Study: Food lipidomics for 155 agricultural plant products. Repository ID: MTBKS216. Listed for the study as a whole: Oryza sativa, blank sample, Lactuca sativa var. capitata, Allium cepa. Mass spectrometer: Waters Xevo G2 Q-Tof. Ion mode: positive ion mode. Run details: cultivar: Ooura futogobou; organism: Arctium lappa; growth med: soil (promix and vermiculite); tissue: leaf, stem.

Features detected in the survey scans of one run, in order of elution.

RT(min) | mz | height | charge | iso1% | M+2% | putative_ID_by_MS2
0.25 | 573.175 | 3.2e3 | 1 | 20 | - |
0.25 | 138.057 | 6.6e3 | 1 | 15 | - |
0.25 | 176.013 | 3.6e3 | - | - | - |
0.26 | 425.156 | 2.0e3 | - | - | - |
0.28 | 387.121 | 5.9e5 | 1 | 20 | - |
0.28 | 735.277 | 4.3e4 | 1 | 42 | - |
0.28 | 391.127 | 2.0e3 | - | - | - |
0.31 | 229.123 | 4.4e5 | 1 | 17 | 2 | C15H17O2+
0.31 | 183.118 | 9.0e4 | 1 | 16 | - | C14H15+
0.31 | 211.113 | 4.0e4 | 1 | 16 | 2 |
0.31 | 185.134 | 3.7e4 | 1 | 17 | - |
0.31 | 219.139 | 2.8e4 | - | - | - |
0.31 | 371.146 | 2.4e4 | - | - | - |
0.31 | 217.123 | 2.4e4 | 1 | 13 | - |
0.31 | 189.092 | 2.1e4 | 1 | 12 | 4 |
0.31 | 173.134 | 1.9e4 | 1 | 13 | - |
0.31 | 187.077 | 1.6e4 | 1 | 16 | - |
0.31 | 143.087 | 1.2e4 | - | - | - |
0.31 | 199.113 | 1.0e4 | - | - | - |
0.31 | 157.103 | 1.0e4 | 1 | 16 | - |
0.31 | 171.118 | 9.3e3 | - | - | - |
0.31 | 131.087 | 5.7e3 | - | - | - |
0.31 | 149.061 | 5.4e3 | - | - | - |
0.31 | 275.165 | 4.9e3 | - | - | - |
0.31 | 151.077 | 4.2e3 | - | - | - |
0.31 | 163.077 | 3.6e3 | - | - | - |
0.31 | 165.091 | 3.6e3 | - | - | - |
0.31 | 161.060 | 3.2e3 | - | - | - |
0.31 | 135.082 | 3.2e3 | - | - | - |
0.31 | 105.072 | 3.0e3 | - | - | - |
0.31 | 313.143 | 2.9e3 | - | - | - |
0.31 | 129.071 | 2.9e3 | - | - | - |
0.31 | 137.062 | 2.5e3 | - | - | - |
0.31 | 111.082 | 2.2e3 | - | - | - |
0.31 | 117.071 | 2.1e3 | - | - | - |
0.31 | 133.066 | 1.7e3 | - | - | - |
0.31 | 181.102 | 1.7e3 | - | - | - |
0.31 | 171.082 | 1.6e3 | - | - | - |
0.31 | 119.087 | 1.4e3 | - | - | - |
0.35 | 366.191 | 6.0e5 | 1 | 22 | 4 |
